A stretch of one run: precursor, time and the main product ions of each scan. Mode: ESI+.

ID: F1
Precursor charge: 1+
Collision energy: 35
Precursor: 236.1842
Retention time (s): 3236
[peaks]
(86.095,100)
(87.093,54)

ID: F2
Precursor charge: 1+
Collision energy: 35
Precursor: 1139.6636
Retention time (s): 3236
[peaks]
(1081.560,100)
(1121.628,41)
(1082.562,4)
(1010.498,4)

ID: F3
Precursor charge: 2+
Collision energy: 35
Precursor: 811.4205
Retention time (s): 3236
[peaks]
(736.774,100)
(680.224,41)
(737.452,35)
(680.957,20)
(1165.593,19)
(666.355,14)
(788.333,14)
(722.784,13)
(1164.648,9)
(789.115,9)
(793.703,9)
(1066.430,9)
(1222.476,8)
(1166.560,7)
(728.186,5)
(801.996,5)
(723.506,5)
(1067.579,5)
(995.494,4)
(1223.482,4)
(1065.323,4)
(1221.406,4)

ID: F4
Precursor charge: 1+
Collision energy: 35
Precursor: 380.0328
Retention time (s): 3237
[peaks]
(311.923,100)

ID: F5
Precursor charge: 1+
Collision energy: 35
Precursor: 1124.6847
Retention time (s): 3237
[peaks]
(1066.629,100)
(1065.810,36)
(1106.623,27)
(995.562,8)
(1105.826,6)
(1067.560,5)
(1096.580,4)
(1038.609,4)

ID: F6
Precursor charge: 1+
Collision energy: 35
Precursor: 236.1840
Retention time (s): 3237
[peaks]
(86.061,100)
(87.075,58)

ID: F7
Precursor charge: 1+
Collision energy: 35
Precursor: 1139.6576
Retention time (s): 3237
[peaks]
(1081.577,100)
(1121.568,40)
(1082.588,4)
(1053.480,3)
(1010.520,3)

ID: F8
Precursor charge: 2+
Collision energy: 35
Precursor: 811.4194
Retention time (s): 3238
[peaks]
(736.782,100)
(680.274,57)
(737.487,36)
(1165.585,18)
(666.215,16)
(788.356,16)
(681.074,14)
(722.824,12)
(1164.550,9)
(788.989,8)
(1222.600,8)
(1166.624,8)
(794.018,7)
(1066.504,7)
(728.121,6)
(802.107,6)
(793.284,5)
(1221.778,5)
(723.474,5)
(667.035,5)
(1065.512,4)
(995.487,3)

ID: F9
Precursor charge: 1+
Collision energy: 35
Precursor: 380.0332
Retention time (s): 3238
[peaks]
(311.981,100)

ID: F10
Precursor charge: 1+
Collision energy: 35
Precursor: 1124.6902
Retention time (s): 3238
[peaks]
(1066.598,100)
(1065.564,31)
(1106.630,23)
(1105.669,8)
(995.640,7)
(1067.596,4)
(1038.735,4)
(1096.613,3)

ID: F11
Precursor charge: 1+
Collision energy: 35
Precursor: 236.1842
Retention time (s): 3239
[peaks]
(86.084,100)
(87.083,60)

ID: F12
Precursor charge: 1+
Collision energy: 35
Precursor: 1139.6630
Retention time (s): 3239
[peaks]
(1081.522,100)
(1121.565,38)
(1010.440,4)
(1111.564,4)
(1082.526,3)

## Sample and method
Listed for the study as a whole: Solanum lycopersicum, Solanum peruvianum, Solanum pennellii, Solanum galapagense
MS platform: LTQ-FT (Thermo Fisher Scientific)
Sample: tissue: fruit; cultivar: LA1777; organism: Solanum habrochaites
Project: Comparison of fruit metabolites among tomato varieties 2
